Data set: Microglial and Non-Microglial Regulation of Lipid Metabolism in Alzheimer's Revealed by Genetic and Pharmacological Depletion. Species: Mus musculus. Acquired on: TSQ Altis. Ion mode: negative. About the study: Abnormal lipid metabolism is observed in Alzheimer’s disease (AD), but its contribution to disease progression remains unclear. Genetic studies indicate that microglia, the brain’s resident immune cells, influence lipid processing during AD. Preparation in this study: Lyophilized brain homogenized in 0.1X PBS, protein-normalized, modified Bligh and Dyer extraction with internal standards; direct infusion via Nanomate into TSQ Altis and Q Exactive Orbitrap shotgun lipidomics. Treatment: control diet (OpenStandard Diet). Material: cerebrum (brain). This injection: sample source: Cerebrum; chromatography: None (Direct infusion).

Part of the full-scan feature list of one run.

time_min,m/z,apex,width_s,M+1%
0.30,633.9,4.9e4,7,-
0.30,967.5,4.8e4,2,-
0.30,585.5,4.2e4,4,-
0.30,949.6,4.1e4,11,-
0.31,733.3,9.2e4,2,-
0.31,741.8,8.4e4,6,-
0.31,614.4,8.3e4,7,-
0.31,856.4,8.2e4,4,-
0.31,771.8,8.1e4,5,-
0.31,612.7,7.6e4,6,-
0.31,753.1,6.0e4,4,-
0.31,998.6,5.6e4,7,54
0.31,831.4,5.0e4,16,-
0.31,675.2,4.7e4,4,-
0.31,918.8,4.6e4,8,-
0.31,994.6,4.2e4,7,-
0.32,762.0,1.2e5,6,-
0.32,960.3,9.7e4,3,-
0.32,668.5,9.2e4,12,-
0.32,870.6,7.1e4,11,-
0.32,641.5,6.3e4,14,-
0.32,604.5,6.2e4,11,-
0.32,926.5,6.1e4,14,-
0.32,963.6,5.5e4,9,-
0.32,927.9,4.5e4,5,80
0.32,623.2,4.0e4,3,-
0.32,979.5,3.9e4,7,-
0.32,945.5,3.8e4,5,-
0.32,943.6,3.1e4,5,-
0.33,966.5,9.9e4,3,-
0.33,652.3,5.9e4,9,-
0.33,972.3,4.6e4,5,45
0.33,507.6,4.4e4,15,-
0.33,636.1,3.8e4,7,-
0.33,750.1,1.9e5,5,-
0.33,563.7,1.2e5,19,-
0.33,812.7,1.1e5,4,-
0.33,676.9,7.9e4,11,-
0.33,651.7,6.7e4,5,-
0.33,654.1,6.6e4,5,-
0.33,985.7,2.8e4,4,-
0.34,500.6,1.6e5,7,-
0.34,586.3,1.3e5,4,-
0.34,616.2,7.4e4,3,-
0.34,815.8,7.3e4,9,-
0.34,757.8,7.3e4,3,-
0.34,655.7,6.9e4,4,-
0.34,638.2,6.7e4,7,-
0.34,619.6,6.2e4,3,-
0.34,660.4,5.6e4,4,-
0.34,948.2,5.4e4,4,-
0.34,990.2,4.5e4,6,-
0.34,953.6,3.3e4,5,-
0.34,991.9,3.2e4,4,-
0.35,683.6,9.4e4,10,-
0.35,725.7,9.2e4,8,-
0.35,807.1,8.0e4,6,-
0.35,698.7,7.2e4,7,-
0.35,995.8,5.2e4,6,-
0.35,895.8,5.0e4,8,-
0.36,728.7,1.3e5,5,-
0.36,647.9,9.0e4,6,-
0.36,784.8,8.8e4,5,-
0.36,927.5,8.7e4,7,48
0.36,728.0,8.7e4,3,-
0.36,718.2,8.1e4,12,-
0.36,964.1,8.1e4,3,-
0.36,666.8,7.9e4,6,-
0.36,897.4,6.7e4,3,-
0.36,654.7,6.5e4,4,-
0.36,741.4,6.0e4,5,-
0.36,905.4,5.0e4,4,-
0.36,829.7,4.0e4,5,-
0.37,724.0,9.6e4,15,-
0.37,685.2,9.5e4,3,-
0.37,644.5,8.7e4,9,-
0.37,758.0,8.1e4,5,-
0.37,936.4,8.1e4,6,-
0.37,588.4,7.9e4,8,-
0.37,617.0,7.7e4,7,-
0.37,852.3,7.5e4,4,-
0.37,930.9,7.3e4,4,-
0.37,627.7,6.8e4,4,-
0.37,739.9,6.7e4,3,-
0.37,800.2,6.2e4,4,-
0.37,632.4,5.9e4,9,-
0.37,618.1,5.1e4,4,-
0.38,732.2,1.1e5,3,-
0.38,716.2,9.3e4,4,-
0.38,727.0,9.1e4,8,-
0.38,901.3,8.8e4,4,-
0.38,670.0,8.4e4,6,-
0.38,628.6,7.8e4,12,-
0.38,961.4,7.8e4,4,78
0.38,606.4,7.6e4,6,-
0.38,608.1,7.5e4,3,-
0.38,596.7,7.4e4,8,-
0.38,921.9,7.1e4,9,-
0.38,913.9,6.8e4,3,-
0.38,784.0,6.6e4,3,-
